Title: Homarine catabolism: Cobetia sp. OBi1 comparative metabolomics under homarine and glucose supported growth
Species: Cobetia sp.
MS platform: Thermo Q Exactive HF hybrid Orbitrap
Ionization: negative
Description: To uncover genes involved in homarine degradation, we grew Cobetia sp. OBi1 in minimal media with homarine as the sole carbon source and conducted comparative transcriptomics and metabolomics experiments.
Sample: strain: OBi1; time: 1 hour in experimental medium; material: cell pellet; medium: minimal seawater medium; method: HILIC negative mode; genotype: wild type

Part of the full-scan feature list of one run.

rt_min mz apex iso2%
9.44 145.051 2.7e5 -
9.47 251.077 3.0e5 -
9.48 141.066 5.5e7 -
9.48 177.043 1.4e7 35
9.48 213.020 1.8e6 73
9.48 248.052 4.0e5 -
9.50 94.924 8.5e5 -
9.50 142.063 3.7e5 -
9.51 80.974 4.2e5 -
9.55 94.924 8.3e5 -
9.56 61.987 8.5e6 -
9.56 92.927 1.3e6 -
9.61 89.969 4.6e5 -
9.62 70.945 5.7e6 -
9.62 72.942 4.8e6 -
9.62 74.939 9.8e5 -
9.62 87.971 8.0e5 -
9.62 195.976 7.0e5 -
9.62 193.979 5.3e5 -
9.62 98.973 4.2e5 -
9.62 197.973 3.4e5 -
9.62 144.969 2.9e5 -
9.64 142.972 8.6e5 -
9.64 140.975 8.4e5 -
9.64 123.948 2.8e5 -
9.67 83.024 6.0e5 -
9.73 96.969 4.8e7 -
9.73 98.966 1.8e7 -
9.73 132.867 1.1e6 -
9.73 134.864 6.8e5 -
9.73 201.088 3.5e5 -
9.80 94.924 8.4e5 -
9.80 330.919 4.9e5 -
9.80 61.996 3.1e5 -
9.80 136.862 2.9e5 -
9.83 175.061 5.0e6 1
9.83 130.956 8.7e5 -
9.85 208.934 4.3e6 -
9.85 245.043 2.8e6 2
9.85 215.033 2.6e6 33
9.85 160.061 1.9e6 -
9.85 210.931 1.6e6 -
9.85 209.934 3.7e5 41
9.85 132.953 3.7e5 -
9.87 169.833 6.9e5 -
9.88 167.836 6.1e5 -
9.88 171.831 3.8e5 -
9.90 286.912 6.4e5 -
9.90 128.034 5.5e5 -
9.90 288.909 2.8e5 -
9.93 123.901 4.9e5 -
10.02 61.987 3.0e6 -
10.02 118.050 1.2e6 -
10.14 166.054 6.8e5 -
10.16 91.029 3.3e5 -
10.18 128.032 1.4e6 9
10.18 132.056 2.9e5 -
10.19 128.034 1.3e6 10
10.19 123.901 4.9e5 -
10.19 181.071 2.6e5 -
10.21 116.927 5.3e5 -
10.21 232.924 5.0e5 -
10.21 173.957 3.9e5 -
10.23 172.957 4.1e6 -
10.30 154.947 1.1e6 -
10.30 83.024 8.3e5 -
10.30 194.939 2.8e5 -
10.32 101.023 3.2e5 -
10.37 115.003 3.9e5 -
10.40 132.056 3.0e5 -
10.42 135.944 5.4e5 -
10.48 61.987 2.7e6 -
10.49 344.183 3.0e5 -
10.51 215.032 2.2e6 33
10.51 242.052 5.9e5 -
10.51 359.120 5.5e5 -
10.53 143.034 5.2e5 -
10.61 195.050 3.3e7 1
10.63 391.110 9.1e5 -
10.67 399.095 1.6e6 -
10.67 132.056 3.9e5 -
10.67 398.099 3.8e5 -
10.69 463.131 6.1e6 5
10.69 88.039 1.3e6 -
10.69 471.116 5.8e5 -
10.72 237.061 7.3e5 -
10.72 61.001 7.0e5 -
10.72 337.906 2.7e5 -
10.74 267.072 1.7e8 2
10.74 289.054 8.8e5 -
10.75 535.152 2.2e7 6
10.75 135.944 7.4e5 -
10.75 557.134 5.9e5 -
10.75 91.058 4.8e5 -
10.75 283.264 3.1e5 -
10.77 241.012 3.3e5 -
10.80 61.017 2.6e5 -
10.83 145.061 1.1e7 1
10.84 89.023 7.4e5 -
10.84 127.050 6.3e5 11
